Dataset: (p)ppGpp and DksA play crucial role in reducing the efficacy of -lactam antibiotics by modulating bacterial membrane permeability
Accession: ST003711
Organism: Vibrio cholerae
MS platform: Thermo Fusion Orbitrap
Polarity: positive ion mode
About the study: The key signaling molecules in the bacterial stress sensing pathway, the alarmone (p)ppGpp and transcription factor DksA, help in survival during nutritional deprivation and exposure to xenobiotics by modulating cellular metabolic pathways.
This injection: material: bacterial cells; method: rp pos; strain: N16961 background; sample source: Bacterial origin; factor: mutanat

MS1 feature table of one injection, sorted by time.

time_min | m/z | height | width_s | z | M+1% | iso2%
4.27 | 184.0581 | 9.4e3 | 18 | - | - | -
4.27 | 378.1021 | 8.7e3 | 16 | - | - | -
4.27 | 478.1464 | 6.4e3 | 18 | - | - | -
4.27 | 238.0790 | 6.1e3 | 165 | - | - | -
4.27 | 93.0128 | 4.6e3 | 11 | - | - | -
4.27 | 150.0059 | 4.6e3 | 18 | - | - | -
4.30 | 345.2133 | 3.2e4 | 11 | - | - | -
4.30 | 244.1115 | 2.8e4 | 7 | - | - | -
4.30 | 375.1877 | 1.6e4 | 12 | - | - | -
4.30 | 444.0671 | 8.5e3 | 18 | - | - | -
4.30 | 151.0965 | 6.7e3 | 112 | - | - | -
4.30 | 187.0964 | 4.0e3 | 14 | - | - | -
4.30 | 193.0287 | 3.8e3 | 7 | - | - | -
4.33 | 624.1334 | 3.8e4 | 7 | 2 | 103 | -
4.33 | 627.6431 | 2.9e4 | 7 | 2 | 45 | -
4.33 | 620.6482 | 2.7e4 | 5 | - | - | -
4.33 | 635.6275 | 2.2e4 | 5 | - | - | -
4.33 | 638.6342 | 2.2e4 | 5 | - | - | -
4.33 | 641.6421 | 1.8e4 | 5 | - | - | -
4.33 | 418.2298 | 1.5e4 | 14 | - | - | -
4.33 | 208.1332 | 1.4e4 | 11 | - | - | -
4.33 | 357.2497 | 1.2e4 | 11 | - | - | -
4.33 | 112.1203 | 7.5e3 | 21 | - | - | -
4.33 | 636.1295 | 6.9e3 | 9 | - | - | -
4.33 | 597.1793 | 6.7e3 | 25 | - | - | -
4.33 | 235.2462 | 5.5e3 | 44 | - | - | -
4.35 | 405.1981 | 1.8e4 | 12 | - | - | -
4.35 | 256.1601 | 5.8e3 | 71 | - | - | -
4.38 | 138.0550 | 1.9e4 | 9 | - | - | -
4.38 | 215.1390 | 1.8e4 | 18 | - | - | -
4.38 | 144.0656 | 1.4e4 | 73 | - | - | -
4.38 | 376.6461 | 1.2e4 | 12 | - | - | -
4.41 | 673.1632 | 1.1e4 | 7 | - | - | -
4.41 | 329.1820 | 7.9e3 | 12 | - | - | -
4.41 | 192.1383 | 6.7e3 | 21 | - | - | -
4.41 | 479.1432 | 3.4e3 | 16 | - | - | -
4.44 | 271.0748 | 2.2e4 | 7 | - | - | -
4.44 | 586.1882 | 1.4e4 | 19 | 2 | 44 | -
4.44 | 307.1905 | 5.2e3 | 43 | - | - | -
4.47 | 237.1831 | 4.6e3 | 53 | - | - | -
4.50 | 424.2060 | 2.5e4 | 7 | - | - | -
4.50 | 400.1650 | 1.1e4 | 7 | - | - | -
4.50 | 212.0530 | 9.4e3 | 32 | - | - | -
4.50 | 389.2396 | 9.1e3 | 7 | - | - | -
4.50 | 451.6026 | 8.8e3 | 9 | - | - | -
4.50 | 100.0758 | 8.0e3 | 55 | - | - | -
4.50 | 389.2033 | 7.1e3 | 23 | - | - | -
4.50 | 159.1017 | 5.3e3 | 46 | - | - | -
4.53 | 360.2004 | 3.6e4 | 5 | - | - | -
4.53 | 762.2689 | 2.2e4 | 7 | - | - | -
4.53 | 617.3256 | 2.1e4 | 5 | - | - | -
4.53 | 403.2301 | 2.0e4 | 11 | - | - | -
4.53 | 127.0503 | 1.6e4 | 9 | - | - | -
4.53 | 391.1087 | 4.7e3 | 16 | - | - | -
4.56 | 768.1227 | 2.2e4 | 16 | - | - | -
4.56 | 419.2137 | 1.1e4 | 18 | - | - | -
4.56 | 222.1125 | 4.3e3 | 23 | - | - | -
4.59 | 162.9914 | 2.7e4 | 48 | - | - | -
4.59 | 734.2741 | 1.3e4 | 7 | - | - | -
4.59 | 302.1717 | 1.1e4 | 12 | - | - | -
4.59 | 404.1270 | 1.1e4 | 215 | - | - | -
4.59 | 311.6873 | 9.2e3 | 9 | - | - | -
4.59 | 790.1049 | 5.0e3 | 16 | - | - | -
4.59 | 151.9746 | 4.6e3 | 41 | - | - | -
4.59 | 116.0166 | 4.0e3 | 23 | - | - | -
4.62 | 347.1926 | 3.7e4 | 7 | - | - | -
4.62 | 121.0077 | 2.4e4 | 379 | - | - | -
4.62 | 165.0910 | 2.1e4 | 27 | - | - | -
4.62 | 304.1503 | 1.6e4 | 9 | - | - | -
4.62 | 304.1326 | 7.9e3 | 7 | - | - | -
4.62 | 361.2083 | 7.6e3 | 21 | - | - | -
4.62 | 237.1852 | 4.9e3 | 25 | - | - | -
4.65 | 547.1649 | 3.1e4 | 7 | - | - | -
4.65 | 386.2273 | 3.0e4 | 7 | - | - | -
4.65 | 290.1710 | 2.2e4 | 7 | - | - | -
4.65 | 345.2133 | 2.1e4 | 9 | - | - | -
4.65 | 317.1821 | 1.6e4 | 9 | - | - | -
4.65 | 442.0950 | 1.3e4 | 7 | - | - | -
4.65 | 385.2558 | 9.6e3 | 9 | - | - | -
4.65 | 390.1873 | 8.2e3 | 14 | - | - | -
4.65 | 286.1762 | 8.0e3 | 9 | - | - | -
4.65 | 241.1799 | 4.6e3 | 27 | - | - | -
4.68 | 417.2345 | 3.8e4 | 5 | - | - | -
4.68 | 159.9692 | 3.9e3 | 18 | - | - | -
4.71 | 243.1829 | 2.7e4 | 7 | - | - | -
4.71 | 246.1449 | 2.6e4 | 16 | - | - | -
4.71 | 100.1122 | 4.6e3 | 32 | - | - | -
4.71 | 239.2370 | 4.5e3 | 16 | - | - | -
4.74 | 261.1446 | 1.5e4 | 7 | - | - | -
4.74 | 298.0820 | 9.0e3 | 98 | - | - | -
4.74 | 98.9843 | 8.8e3 | 307 | - | - | -
4.74 | 390.1113 | 6.4e3 | 20 | - | - | -
4.74 | 128.1071 | 4.2e3 | 60 | - | - | -
4.74 | 173.1537 | 4.0e3 | 23 | - | - | -
4.77 | 403.2190 | 2.3e4 | 5 | - | - | -
4.77 | 243.1340 | 9.8e3 | 9 | - | - | -
4.77 | 430.0886 | 5.9e3 | 34 | - | - | -
4.77 | 311.1603 | 5.6e3 | 7 | - | - | -
4.77 | 241.2049 | 4.6e3 | 57 | - | - | -
4.77 | 255.2683 | 4.2e3 | 37 | - | - | -
